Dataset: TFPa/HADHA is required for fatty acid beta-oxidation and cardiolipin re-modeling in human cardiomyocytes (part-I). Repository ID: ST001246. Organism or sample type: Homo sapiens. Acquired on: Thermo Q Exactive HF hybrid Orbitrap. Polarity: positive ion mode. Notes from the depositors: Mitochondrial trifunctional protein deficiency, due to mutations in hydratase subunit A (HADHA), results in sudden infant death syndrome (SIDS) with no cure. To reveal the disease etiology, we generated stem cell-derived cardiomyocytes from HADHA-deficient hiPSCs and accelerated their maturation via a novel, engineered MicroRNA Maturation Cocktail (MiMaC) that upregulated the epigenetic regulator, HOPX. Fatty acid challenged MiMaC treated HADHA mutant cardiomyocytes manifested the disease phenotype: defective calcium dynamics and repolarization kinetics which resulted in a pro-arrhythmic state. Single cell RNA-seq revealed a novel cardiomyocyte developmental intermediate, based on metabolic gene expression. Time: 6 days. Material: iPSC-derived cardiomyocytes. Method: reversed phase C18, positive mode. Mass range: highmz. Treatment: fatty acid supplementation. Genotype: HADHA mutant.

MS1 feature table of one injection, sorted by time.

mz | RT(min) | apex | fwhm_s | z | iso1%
1730.0688 | 4.34 | 1.2e5 | 3 | - | -
1825.0436 | 4.34 | 1.1e5 | 2 | 2 | 148
1708.0826 | 4.34 | 1.1e5 | 2 | - | -
1803.5635 | 4.34 | 1.0e5 | 2 | 1 | 72
1804.0735 | 4.34 | 9.4e4 | 2 | - | -
1412.7573 | 4.34 | 8.7e4 | 3 | 1 | 57
1333.4844 | 4.34 | 8.3e4 | 3 | - | -
1387.7498 | 4.34 | 6.7e4 | 3 | 1 | 64
1748.0392 | 4.34 | 6.3e4 | 2 | - | -
1789.5499 | 4.34 | 6.2e4 | 2 | 1 | 99
1800.0313 | 4.34 | 6.0e4 | 3 | 2 | 140
1845.9928 | 4.34 | 5.7e4 | 4 | - | -
1388.2520 | 4.34 | 5.5e4 | 3 | 1 | 58
1841.5110 | 4.34 | 5.3e4 | 2 | 1 | 77
1802.0428 | 4.34 | 5.2e4 | 3 | - | -
1748.5448 | 4.34 | 5.2e4 | 3 | - | -
1596.0810 | 4.34 | 4.9e4 | 3 | 1 | 91
1612.0469 | 4.34 | 4.8e4 | 4 | - | -
1828.0001 | 4.34 | 4.6e4 | 4 | 1 | 83
1589.0581 | 4.34 | 4.6e4 | 3 | 1 | 65
1775.5261 | 4.34 | 4.4e4 | 3 | 1 | 91
1440.7333 | 4.34 | 4.2e4 | 3 | - | -
1859.9879 | 4.34 | 4.1e4 | 3 | - | -
1324.2617 | 4.34 | 3.7e4 | 4 | - | -
1373.7949 | 4.34 | 3.5e4 | 1 | - | -
1853.5065 | 4.34 | 3.4e4 | 3 | - | -
1783.5368 | 4.34 | 3.4e4 | 3 | 1 | 92
1819.5230 | 4.34 | 3.3e4 | 3 | 1 | 96
1835.5144 | 4.34 | 3.2e4 | 1 | - | -
1762.5413 | 4.34 | 3.2e4 | 2 | - | -
1757.0211 | 4.34 | 3.2e4 | 4 | 1 | 115
1797.5252 | 4.34 | 3.1e4 | 2 | 2 | 124
1765.0416 | 4.35 | 1.7e5 | 3 | - | -
1830.0217 | 4.35 | 1.1e5 | 3 | 1 | 103
1808.0367 | 4.35 | 1.0e5 | 3 | 1 | 104
1380.2714 | 4.35 | 9.2e4 | 3 | 2 | 89
1801.5481 | 4.35 | 8.2e4 | 2 | - | -
1753.0541 | 4.35 | 6.9e4 | 3 | 1 | 61
1669.0495 | 4.35 | 6.0e4 | 2 | 1 | 96
1835.0278 | 4.35 | 5.2e4 | 3 | - | -
1867.9828 | 4.35 | 4.4e4 | 5 | - | -
1691.0263 | 4.35 | 4.4e4 | 1 | - | -
1827.5583 | 4.35 | 4.3e4 | 1 | - | -
1737.0831 | 4.35 | 4.2e4 | 3 | - | -
1368.7753 | 4.35 | 4.0e4 | 3 | 2 | 212
1776.0288 | 4.35 | 3.8e4 | 4 | 1 | 122
1843.0140 | 4.35 | 3.5e4 | 2 | - | -
1874.9976 | 4.35 | 3.3e4 | 2 | 1 | 92
1665.0968 | 4.35 | 5.8e4 | 2 | 1 | 119
1357.7701 | 4.35 | 5.7e4 | 5 | 2 | 168
1540.3758 | 4.35 | 4.9e4 | 2 | - | -
1898.0007 | 4.35 | 4.7e4 | 2 | - | -
1822.0259 | 4.35 | 4.6e4 | 3 | 2 | 133
1887.9792 | 4.35 | 3.9e4 | 4 | - | -
1848.9958 | 4.35 | 3.9e4 | 4 | 1 | 111
1806.0102 | 4.35 | 3.5e4 | 4 | 1 | 105
1706.0730 | 4.35 | 1.5e5 | 3 | 1 | 88
1265.7113 | 4.35 | 1.4e5 | 2 | - | -
1510.0859 | 4.35 | 1.1e5 | 2 | 1 | 95
1818.0852 | 4.35 | 9.0e4 | 2 | 1 | 61
1687.0808 | 4.35 | 8.6e4 | 3 | 1 | 89
1684.0871 | 4.35 | 6.9e4 | 3 | 1 | 85
1529.0732 | 4.35 | 6.0e4 | 1 | 1 | 66
1553.0775 | 4.35 | 5.9e4 | 2 | 1 | 70
1846.9980 | 4.35 | 5.4e4 | 3 | - | -
1769.0352 | 4.35 | 5.1e4 | 1 | - | -
1863.0039 | 4.35 | 5.0e4 | 3 | - | -
1334.4847 | 4.35 | 4.9e4 | 2 | - | -
1294.2758 | 4.35 | 4.9e4 | 2 | 2 | 145
1803.0404 | 4.35 | 4.9e4 | 3 | - | -
1830.5182 | 4.35 | 4.8e4 | 2 | 2 | 229
1640.0729 | 4.35 | 4.6e4 | 4 | - | -
1295.7811 | 4.35 | 4.6e4 | 1 | - | -
1853.9980 | 4.35 | 4.2e4 | 3 | 1 | 87
1747.5393 | 4.35 | 3.6e4 | 2 | - | -
1753.5277 | 4.35 | 3.5e4 | 3 | 2 | 120
1340.2706 | 4.35 | 3.4e4 | 2 | - | -
1417.7344 | 4.35 | 3.4e4 | 4 | - | -
1637.0627 | 4.36 | 1.8e5 | 2 | 1 | 95
1209.7467 | 4.36 | 1.8e5 | 2 | 1 | 74
1615.0805 | 4.36 | 1.4e5 | 2 | 1 | 92
1460.0704 | 4.36 | 1.1e5 | 2 | 1 | 76
1660.0490 | 4.36 | 9.6e4 | 3 | 1 | 70
1731.0776 | 4.36 | 9.5e4 | 2 | 1 | 65
1709.0751 | 4.36 | 8.7e4 | 3 | 1 | 76
1295.2811 | 4.36 | 6.0e4 | 2 | - | -
1775.0222 | 4.36 | 5.6e4 | 3 | - | -
1332.9792 | 4.36 | 5.4e4 | 3 | 1 | 119
1692.0421 | 4.36 | 5.1e4 | 3 | - | -
1267.7166 | 4.36 | 5.1e4 | 2 | - | -
1749.0457 | 4.36 | 4.8e4 | 3 | - | -
1244.7842 | 4.36 | 4.8e4 | 2 | 1 | 67
1384.5190 | 4.36 | 4.7e4 | 1 | - | -
1323.7586 | 4.36 | 4.7e4 | 3 | 1 | 76
1560.0977 | 4.36 | 4.6e4 | 2 | 1 | 70
1387.2479 | 4.36 | 4.6e4 | 5 | - | -
1551.0577 | 4.36 | 4.4e4 | 3 | - | -
1249.9574 | 4.36 | 4.1e4 | 2 | 1 | 72
1737.5510 | 4.36 | 4.1e4 | 3 | - | -
1736.0170 | 4.36 | 3.9e4 | 3 | - | -
